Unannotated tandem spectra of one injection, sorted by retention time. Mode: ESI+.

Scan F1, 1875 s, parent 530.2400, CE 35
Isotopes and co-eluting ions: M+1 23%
peaks = [(213.167,5),(230.077,100),(245.247,1),(253.313,2),(270.266,3),(283.892,2),(288.243,1),(301.150,6),(344.258,1),(382.297,2),(383.258,1),(398.084,2),(399.266,3),(400.312,4),(417.332,10),(469.983,1),(495.431,2),(511.490,4),(512.500,8),(513.274,18),(514.138,1),(515.561,2),(520.670,6),(521.613,1)]

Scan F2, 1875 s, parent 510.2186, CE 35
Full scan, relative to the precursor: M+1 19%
peaks = [(200.989,1),(205.007,6),(277.189,2),(292.230,21),(303.272,3),(310.112,41),(348.147,11),(359.315,1),(377.083,4),(379.233,1),(387.260,2),(391.011,1),(405.172,28),(420.093,1),(435.173,1),(445.689,2),(451.783,1),(452.690,2),(458.931,2),(466.243,1),(474.230,4),(475.389,1),(492.199,100),(493.236,1),(495.083,1),(497.711,5),(500.546,9),(501.498,8),(503.706,2)]

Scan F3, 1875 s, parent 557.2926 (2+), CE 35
peaks = [(187.112,7),(230.237,3),(242.161,5),(244.252,3),(255.197,3),(300.137,9),(317.234,16),(342.162,3),(376.342,2),(407.401,2),(428.210,11),(442.261,4),(452.181,3),(460.314,3),(464.327,18),(499.292,3),(521.589,4),(522.531,3),(523.329,3),(531.431,3),(538.489,7),(539.292,16),(540.353,9),(544.772,6),(547.499,11),(548.433,6),(549.079,3),(616.630,3),(668.579,3),(686.376,100),(696.598,3),(814.434,36),(838.469,5),(909.576,5),(927.603,59),(967.531,18)]

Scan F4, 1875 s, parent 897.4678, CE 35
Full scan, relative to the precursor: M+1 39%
peaks = [(664.445,2),(685.518,100),(751.431,2),(879.464,2)]

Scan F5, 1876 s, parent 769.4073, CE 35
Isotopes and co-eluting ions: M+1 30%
peaks = [(557.355,100),(664.287,2),(751.405,1)]

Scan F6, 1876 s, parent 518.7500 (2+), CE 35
peaks = [(173.102,2),(201.054,5),(213.155,4),(344.303,100),(345.338,2),(370.143,2),(377.232,6),(387.081,6),(398.916,1),(400.977,9),(409.863,61),(413.197,2),(417.246,2),(418.853,9),(462.224,1),(464.172,3),(482.236,4),(483.422,2),(492.130,3),(500.603,81),(501.411,17),(505.413,4),(509.127,3),(509.912,17),(532.273,2),(620.362,9),(621.374,2),(660.381,4),(686.456,2),(749.361,6),(819.525,2),(836.457,42),(837.376,5),(904.525,9),(905.551,4),(923.421,9)]

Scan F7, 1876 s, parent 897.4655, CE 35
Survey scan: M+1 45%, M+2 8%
peaks = [(664.406,1),(668.395,1),(685.406,100),(751.429,3),(879.202,2)]

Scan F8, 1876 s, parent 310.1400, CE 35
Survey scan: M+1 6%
peaks = [(120.046,5),(145.016,7),(166.001,100),(223.010,3),(247.066,3),(265.205,3),(292.114,16),(300.686,1)]

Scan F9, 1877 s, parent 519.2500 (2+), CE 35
peaks = [(201.087,8),(270.185,3),(344.203,68),(345.324,17),(377.223,4),(387.161,6),(399.241,3),(400.633,6),(401.358,6),(409.896,100),(413.265,2),(417.124,3),(418.866,10),(444.382,2),(482.380,2),(483.451,3),(492.249,6),(492.963,4),(500.665,85),(501.398,44),(505.408,6),(510.052,37),(532.419,3),(620.371,17),(621.433,5),(660.353,5),(686.465,2),(749.495,9),(819.522,3),(836.439,63),(837.546,17),(838.544,2),(904.487,15),(905.526,7),(923.466,10),(924.470,5)]

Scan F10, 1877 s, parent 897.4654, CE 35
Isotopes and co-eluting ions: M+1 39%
peaks = [(664.488,2),(685.407,100),(751.468,2),(879.521,2)]

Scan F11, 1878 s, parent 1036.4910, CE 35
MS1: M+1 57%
peaks = [(417.217,2),(419.143,2),(460.208,1),(488.376,3),(496.225,1),(504.512,1),(505.358,4),(514.274,3),(532.241,12),(603.209,3),(620.452,3),(642.464,4),(660.433,17),(704.541,1),(739.539,1),(757.443,1),(819.339,5),(836.411,3),(886.486,2),(904.438,12),(922.560,1),(1000.646,2),(1001.481,5),(1018.494,14),(1019.624,100)]

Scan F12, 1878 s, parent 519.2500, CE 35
peaks = [(172.986,1),(201.105,7),(213.091,2),(217.147,1),(270.175,2),(344.249,36),(345.211,11),(377.300,5),(378.140,1),(381.169,2),(387.231,3),(388.141,2),(392.429,1),(399.231,3),(400.990,12),(402.127,2),(409.946,100),(410.808,1),(412.399,1),(417.180,3),(418.701,7),(419.448,1),(438.890,2),(444.383,2),(452.950,2),(461.904,2),(482.144,1),(483.282,2),(492.220,6),(500.681,77),(501.376,39),(504.472,1),(505.352,6),(506.869,2),(509.767,16),(510.377,19)]

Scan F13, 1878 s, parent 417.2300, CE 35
peaks = [(217.107,100),(225.005,5),(227.108,7),(229.083,6),(242.096,13),(246.245,7),(267.151,23),(270.009,11),(272.155,6),(281.126,13),(284.058,8),(286.273,7),(287.320,6),(300.182,10),(304.098,6),(321.193,9),(329.708,37),(330.344,7),(368.744,30),(369.659,6),(373.220,6),(376.864,5),(378.014,9),(379.372,17),(380.307,22),(382.142,11),(389.232,29),(394.215,24),(396.368,20),(398.258,16),(399.272,57),(400.295,7),(403.418,48),(405.684,7),(407.893,18),(408.682,9)]

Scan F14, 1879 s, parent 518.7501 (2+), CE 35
peaks = [(201.057,7),(213.107,5),(270.157,2),(344.249,86),(345.347,3),(370.052,2),(377.233,4),(387.166,9),(399.134,3),(400.968,12),(409.837,95),(417.191,5),(418.737,8),(462.348,2),(482.300,4),(483.233,2),(492.225,4),(500.664,100),(501.368,18),(502.246,2),(505.455,6),(508.969,2),(510.018,24),(532.174,4),(620.423,14),(621.404,3),(642.457,2),(660.364,4),(749.450,9),(818.606,3),(819.346,3),(836.449,65),(837.496,13),(904.508,18),(905.527,6),(923.503,20)]

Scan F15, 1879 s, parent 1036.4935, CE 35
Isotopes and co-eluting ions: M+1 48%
peaks = [(417.241,1),(419.343,1),(488.379,1),(496.250,2),(505.381,3),(514.249,2),(532.243,9),(603.462,2),(620.349,3),(642.421,3),(660.365,17),(704.347,1),(757.388,1),(819.562,4),(836.458,2),(886.620,1),(904.474,11),(922.458,2),(983.548,1),(1000.463,2),(1001.578,5),(1019.430,100)]

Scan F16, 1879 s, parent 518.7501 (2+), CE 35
peaks = [(173.050,2),(201.067,8),(344.214,44),(345.321,10),(370.194,2),(377.298,6),(387.300,3),(399.245,4),(400.812,6),(401.497,5),(409.910,100),(410.902,2),(413.177,2),(417.169,3),(418.848,9),(462.540,6),(483.257,5),(492.180,5),(500.743,85),(501.443,31),(505.375,8),(510.037,31),(510.975,3),(532.356,4),(620.399,13),(621.300,3),(660.436,5),(686.374,4),(749.416,3),(836.494,57),(837.458,23),(838.453,3),(904.529,20),(905.604,6),(923.534,17),(924.554,4)]

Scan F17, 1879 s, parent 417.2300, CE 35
peaks = [(199.060,4),(217.118,100),(224.947,5),(229.220,5),(233.074,4),(242.106,9),(243.115,4),(246.285,4),(247.080,3),(258.318,7),(259.187,4),(269.929,5),(281.157,9),(284.150,4),(285.165,4),(286.219,4),(287.178,3),(299.237,4),(320.665,11),(329.679,20),(330.309,10),(344.384,3),(368.674,30),(378.107,6),(378.970,4),(380.237,11),(381.032,5),(389.288,17),(389.894,6),(394.426,16),(395.477,4),(396.342,11),(399.332,36),(403.384,37),(407.659,12),(408.433,8)]

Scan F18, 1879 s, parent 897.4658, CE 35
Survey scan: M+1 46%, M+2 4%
peaks = [(665.475,1),(668.578,2),(685.418,100),(686.468,98),(751.495,2),(752.528,3),(880.596,2),(881.553,1)]

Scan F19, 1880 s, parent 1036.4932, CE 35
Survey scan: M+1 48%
peaks = [(377.256,1),(399.287,1),(419.286,2),(487.353,1),(488.424,2),(496.260,1),(505.334,4),(514.266,2),(532.264,8),(603.323,1),(620.334,3),(642.285,5),(660.364,15),(704.367,3),(757.640,2),(819.411,4),(836.522,3),(886.616,2),(904.501,11),(906.448,1),(922.565,1),(983.427,1),(1000.755,2),(1001.583,4),(1019.404,100),(1020.128,1)]

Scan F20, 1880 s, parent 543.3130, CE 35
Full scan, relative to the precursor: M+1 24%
peaks = [(155.018,2),(199.044,2),(227.045,6),(230.129,100),(244.147,60),(245.117,48),(299.213,9),(313.140,2),(314.271,5),(317.246,3),(331.227,55),(343.281,9),(358.270,2),(378.932,2),(393.177,2),(396.374,3),(397.263,2),(426.387,2),(428.238,8),(430.038,2),(436.209,2),(444.305,1),(450.315,5),(451.107,2),(468.301,8),(498.060,2),(499.545,2),(507.157,3),(508.102,2),(509.200,2),(524.314,5),(525.396,74),(526.417,6),(531.639,4),(533.111,3),(534.184,4)]

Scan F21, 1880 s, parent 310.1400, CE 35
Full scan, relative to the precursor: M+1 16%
peaks = [(120.033,5),(145.000,5),(163.037,1),(166.003,100),(223.255,2),(247.001,4),(265.161,3),(287.291,5),(292.057,18),(293.179,7),(300.795,3),(301.732,9)]

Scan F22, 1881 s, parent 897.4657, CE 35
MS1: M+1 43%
peaks = [(664.385,2),(685.431,100),(686.371,42),(751.444,2),(752.538,2),(879.473,1),(880.497,1)]

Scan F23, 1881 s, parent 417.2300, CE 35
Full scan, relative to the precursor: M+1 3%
peaks = [(129.005,3),(175.139,3),(199.211,5),(217.155,100),(226.918,4),(242.072,14),(246.118,3),(247.105,7),(258.137,8),(261.193,3),(267.253,15),(268.311,4),(272.134,3),(281.202,6),(284.144,4),(287.339,5),(297.924,3),(299.210,6),(300.165,4),(329.820,21),(365.806,3),(368.689,39),(378.982,5),(381.159,5),(387.030,3),(389.399,26),(394.105,16),(394.880,5),(396.195,10),(397.252,3),(398.454,17),(399.366,40),(403.343,52),(404.280,3),(408.494,22),(409.291,3)]

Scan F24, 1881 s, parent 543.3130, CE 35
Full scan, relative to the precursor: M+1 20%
peaks = [(227.155,4),(230.153,100),(244.112,70),(245.226,32),(299.088,7),(313.240,3),(314.236,4),(331.165,49),(343.208,10),(367.134,2),(368.811,2),(379.392,2),(393.191,2),(397.039,2),(411.207,2),(412.377,2),(428.326,3),(429.326,2),(430.352,2),(444.266,2),(450.448,5),(459.501,1),(468.353,4),(484.931,1),(486.961,1),(496.502,2),(499.453,3),(500.302,2),(508.248,3),(510.238,1),(512.132,1),(525.281,63),(526.158,6),(526.981,1),(533.683,7),(534.699,6)]

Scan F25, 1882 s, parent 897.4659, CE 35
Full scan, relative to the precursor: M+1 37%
peaks = [(664.423,2),(685.426,100),(686.386,54),(751.414,2),(752.402,2),(880.407,2)]

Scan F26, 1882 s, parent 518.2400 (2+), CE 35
peaks = [(201.009,3),(213.036,6),(217.192,2),(246.873,2),(344.237,100),(377.305,4),(386.332,3),(387.355,3),(399.087,2),(400.906,8),(409.769,42),(413.141,2),(417.307,2),(418.835,5),(464.320,2),(482.314,5),(492.208,4),(499.778,12),(500.631,73),(501.564,2),(504.128,2),(505.438,5),(508.691,3),(509.763,9),(620.361,12),(660.378,4),(669.857,1),(686.383,2),(731.552,2),(749.384,5),(818.361,2),(819.537,1),(836.435,36),(904.459,13),(923.390,7),(933.363,3)]

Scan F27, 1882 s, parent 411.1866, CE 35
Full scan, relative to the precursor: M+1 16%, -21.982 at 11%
peaks = [(182.109,2),(247.092,6),(267.211,5),(292.111,32),(299.991,1),(301.150,1),(325.860,2),(367.259,2),(393.226,100),(402.291,3),(405.099,1)]

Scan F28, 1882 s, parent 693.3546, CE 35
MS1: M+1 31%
peaks = [(235.012,4),(253.102,2),(332.328,1),(343.665,1),(344.268,2),(350.234,100),(414.309,1),(441.379,3),(449.346,2),(474.211,1),(520.394,2),(538.359,1),(550.409,2),(569.928,2),(577.500,1),(594.372,2),(595.377,1),(613.516,2),(620.225,1),(657.401,6),(674.493,8),(675.395,26),(683.338,3),(684.131,7)]

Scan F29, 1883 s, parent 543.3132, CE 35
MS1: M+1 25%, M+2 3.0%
peaks = [(155.035,1),(199.179,1),(227.109,3),(230.154,86),(244.107,100),(245.208,25),(299.147,5),(313.214,2),(314.220,6),(317.269,1),(331.192,45),(343.251,14),(358.243,1),(367.288,3),(369.295,1),(378.866,1),(393.352,2),(397.385,3),(424.474,1),(428.322,3),(430.175,2),(450.436,5),(453.860,2),(461.053,1),(464.722,1),(468.338,6),(481.269,3),(507.468,3),(513.272,1),(514.404,1),(524.291,3),(525.391,57),(526.497,4),(533.577,3),(534.857,4)]

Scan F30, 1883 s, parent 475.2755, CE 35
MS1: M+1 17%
peaks = [(148.018,1),(198.981,3),(213.051,5),(223.145,2),(227.113,9),(231.145,24),(242.232,1),(243.244,1),(249.094,39),(328.262,5),(338.246,3),(343.071,1),(350.858,1),(356.211,32),(358.234,2),(387.194,1),(399.953,2),(415.711,1),(416.786,3),(417.711,1),(418.673,1),(428.449,2),(437.693,2),(438.702,1),(439.444,2),(440.276,2),(441.317,1),(457.213,100),(458.312,1),(463.178,2),(464.024,1),(465.682,7),(466.427,3)]

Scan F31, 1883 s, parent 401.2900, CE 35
peaks = [(140.022,3),(157.016,11),(173.085,2),(175.140,1),(183.142,5),(187.032,49),(210.233,2),(211.129,4),(225.147,21),(242.202,20),(245.261,2),(253.185,14),(270.201,51),(271.286,8),(288.209,52),(335.829,1),(342.293,5),(355.440,2),(365.364,6),(366.363,1),(383.366,8),(384.405,100),(391.654,3)]

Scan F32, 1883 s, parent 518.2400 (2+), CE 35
peaks = [(172.999,1),(201.123,2),(213.128,5),(326.195,1),(344.291,100),(377.337,2),(383.316,2),(386.479,2),(387.234,4),(398.225,1),(399.263,2),(400.653,5),(401.357,3),(409.790,31),(417.326,2),(418.701,3),(453.417,1),(462.237,3),(482.335,4),(492.076,4),(499.417,5),(500.485,57),(501.381,2),(505.294,2),(508.639,2),(509.743,8),(510.503,1),(532.354,2),(620.330,7),(660.287,2),(749.501,3),(818.526,1),(836.473,28),(904.419,7),(923.484,5),(933.385,2)]

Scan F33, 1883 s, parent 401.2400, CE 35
peaks = [(157.011,10),(173.113,2),(183.118,3),(187.055,68),(188.167,3),(210.182,2),(211.120,6),(225.192,16),(242.240,26),(245.175,3),(247.078,2),(253.140,14),(270.165,50),(271.233,11),(288.226,49),(333.093,1),(342.372,5),(365.306,4),(373.386,1),(384.319,100),(389.705,2)]

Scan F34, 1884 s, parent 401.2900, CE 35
peaks = [(140.065,4),(157.132,9),(173.015,1),(175.132,1),(183.157,5),(187.046,60),(188.151,1),(211.097,5),(225.241,16),(242.270,21),(245.202,3),(253.116,15),(270.157,42),(271.179,13),(288.216,48),(325.285,1),(341.757,2),(342.415,2),(355.265,1),(365.416,4),(366.383,1),(384.291,100),(392.696,6)]

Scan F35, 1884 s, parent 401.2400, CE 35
peaks = [(139.939,2),(157.078,14),(172.954,1),(187.047,56),(210.137,2),(211.083,6),(225.271,15),(245.077,1),(253.160,10),(270.191,53),(271.314,12),(288.219,51),(342.335,4),(365.407,5),(366.424,2),(384.293,100),(389.249,1),(392.076,3)]

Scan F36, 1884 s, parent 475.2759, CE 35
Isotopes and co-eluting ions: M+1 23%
peaks = [(199.235,3),(213.082,5),(227.061,10),(229.233,2),(231.050,26),(242.187,1),(247.022,2),(249.110,48),(263.155,2),(314.210,1),(327.368,1),(328.235,5),(338.312,2),(342.143,1),(356.201,28),(360.365,1),(361.329,1),(362.248,2),(369.414,3),(393.950,1),(407.161,1),(412.999,1),(416.129,3),(416.792,2),(419.731,1),(437.305,2),(438.659,1),(439.451,3),(444.391,1),(457.215,100),(458.100,2),(466.556,4)]

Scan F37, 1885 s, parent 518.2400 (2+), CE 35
peaks = [(200.974,1),(213.032,3),(326.207,2),(344.193,100),(369.343,1),(371.251,2),(385.309,1),(386.232,2),(387.195,4),(398.218,1),(399.237,2),(400.797,4),(409.742,20),(418.930,2),(462.315,1),(464.457,2),(465.395,1),(472.258,2),(473.695,1),(482.274,6),(488.388,2),(491.785,1),(499.091,3),(500.462,62),(505.289,1),(508.336,3),(509.534,5),(510.281,2),(532.420,2),(540.151,2),(620.322,5),(660.471,2),(749.452,1),(836.443,22),(904.554,6),(923.468,6)]

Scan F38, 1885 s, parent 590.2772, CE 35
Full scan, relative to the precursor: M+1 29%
peaks = [(244.224,1),(331.075,2),(340.184,2),(357.227,2),(363.185,1),(370.348,5),(371.240,21),(375.165,2),(388.230,7),(396.137,3),(414.065,8),(424.209,5),(441.493,15),(442.165,70),(443.317,3),(444.248,1),(455.364,2),(457.333,1),(459.169,29),(471.350,2),(472.398,2),(475.402,3),(476.541,2),(480.273,4),(500.258,1),(509.341,6),(527.089,3),(537.200,7),(553.310,1),(554.411,9),(555.358,18),(571.505,11),(572.347,100),(573.258,16),(580.506,2),(581.411,4)]

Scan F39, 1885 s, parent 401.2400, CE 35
peaks = [(139.996,2),(156.979,12),(183.176,4),(187.033,44),(211.044,7),(225.189,17),(242.249,21),(253.102,12),(270.223,50),(271.194,9),(288.202,55),(325.190,1),(342.146,5),(355.375,2),(365.296,3),(366.419,1),(383.165,5),(384.393,100),(389.870,1),(391.783,2),(392.744,1)]

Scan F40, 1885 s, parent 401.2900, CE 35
peaks = [(157.023,12),(172.888,1),(183.170,2),(187.155,82),(210.246,1),(211.096,8),(225.224,18),(242.272,21),(245.275,2),(253.227,9),(270.195,42),(271.243,11),(288.252,55),(333.263,1),(342.245,3),(355.277,1),(365.442,4),(384.283,100),(391.671,2),(392.470,5),(393.160,1)]

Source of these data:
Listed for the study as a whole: food metagenome, blank sample
MS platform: LTQ-FT (Thermo Fisher Scientific)
Run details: food: Natto; organism: food metagenome
Study: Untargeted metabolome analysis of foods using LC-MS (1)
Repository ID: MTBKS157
